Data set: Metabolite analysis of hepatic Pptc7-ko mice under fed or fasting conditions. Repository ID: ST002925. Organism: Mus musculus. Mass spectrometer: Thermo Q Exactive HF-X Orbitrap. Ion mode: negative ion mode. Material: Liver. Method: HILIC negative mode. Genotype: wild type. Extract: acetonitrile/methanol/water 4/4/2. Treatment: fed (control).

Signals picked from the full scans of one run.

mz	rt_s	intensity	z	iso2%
439.998	632	8.3e5	-	-
116.995	632	1.7e6	3	-
210.038	632	1.3e6	-	-
199.022	633	1.1e6	-	-
201.996	633	7.4e5	-	-
257.027	633	6.1e5	-	-
72.992	633	6.0e5	-	-
146.045	633	3.6e6	-	-
133.013	633	3.4e6	-	-
100.076	633	2.4e6	-	-
189.053	633	1.5e6	-	-
266.033	633	1.1e6	-	-
126.055	633	1.0e6	-	-
85.003	633	6.5e5	-	-
187.424	633	6.4e5	-	-
377.120	633	6.3e5	-	-
116.952	633	6.0e5	-	-
249.055	634	4.5e6	1	21
414.546	634	2.5e6	-	-
382.100	634	1.9e6	1	-
518.100	634	1.9e6	2	-
433.538	634	1.5e6	2	-
808.119	634	1.4e6	1	-
231.098	634	1.4e6	-	-
432.576	634	1.2e6	2	-
91.029	634	1.1e6	-	-
171.077	634	7.8e5	-	-
187.427	634	7.7e5	-	-
273.034	634	7.6e5	-	-
417.144	634	6.8e5	-	-
112.051	635	3.2e6	-	-
457.170	635	1.7e6	1	-
168.980	635	1.7e6	-	-
143.034	635	1.6e6	-	-
291.077	635	1.5e6	-	-
150.033	635	7.4e5	-	-
242.051	636	1.7e6	-	-
169.007	636	1.4e6	-	-
346.108	636	1.2e6	1	-
265.019	636	1.1e6	-	-
260.971	636	7.3e5	-	-
130.050	636	5.2e6	1	-
215.032	636	1.1e6	-	-
113.023	636	1.0e6	-	-
517.208	636	9.9e5	-	-
114.019	636	7.4e5	-	-
190.015	636	7.1e5	-	-
310.102	637	2.9e6	1	-
115.039	637	1.5e6	-	-
281.977	637	1.5e6	-	-
226.119	637	8.9e5	-	-
287.803	637	8.5e5	-	-
147.061	637	7.5e5	-	-
101.023	638	4.3e6	1	-
85.028	638	4.2e6	-	-
87.008	638	1.9e6	-	-
321.049	638	1.8e6	-	-
358.097	638	8.1e5	-	-
305.044	638	7.6e5	-	-
222.061	638	6.1e5	-	-
84.950	638	5.4e6	-	-
481.050	638	3.1e6	1	-
388.045	638	2.8e6	1	-
270.109	638	2.6e6	-	-
560.079	638	2.3e6	1	-
392.565	638	2.1e6	-	-
191.019	638	1.5e6	-	-
580.046	638	1.1e6	-	-
399.026	638	1.0e6	-	-
348.087	638	9.5e5	-	-
165.040	638	9.3e5	-	-
244.130	638	8.6e5	-	-
88.987	638	8.0e5	-	-
196.903	638	7.4e5	-	-
272.883	638	7.3e5	-	-
251.003	639	4.8e6	-	-
103.039	639	4.6e6	1	-
152.985	639	3.8e6	-	-
75.008	639	3.1e6	-	-
195.905	639	2.5e6	1	-
425.568	639	1.7e6	-	-
292.891	639	1.3e6	-	-
328.981	639	1.3e6	-	-
250.007	639	1.2e6	-	-
310.901	639	1.2e6	-	-
111.008	639	8.5e5	-	-
246.955	639	8.2e5	-	-
192.911	639	7.7e5	-	-
306.940	639	6.2e5	-	-
239.003	639	6.0e5	-	-
628.056	639	5.2e6	1	-
389.516	639	5.0e6	2	-
273.038	639	4.4e6	-	-
202.978	639	3.0e6	-	-
116.034	639	2.2e6	-	-
350.527	639	1.6e6	2	-
204.998	639	1.4e6	-	-
563.068	639	1.1e6	-	-
125.000	639	1.1e6	-	-
78.958	639	8.6e5	-	-
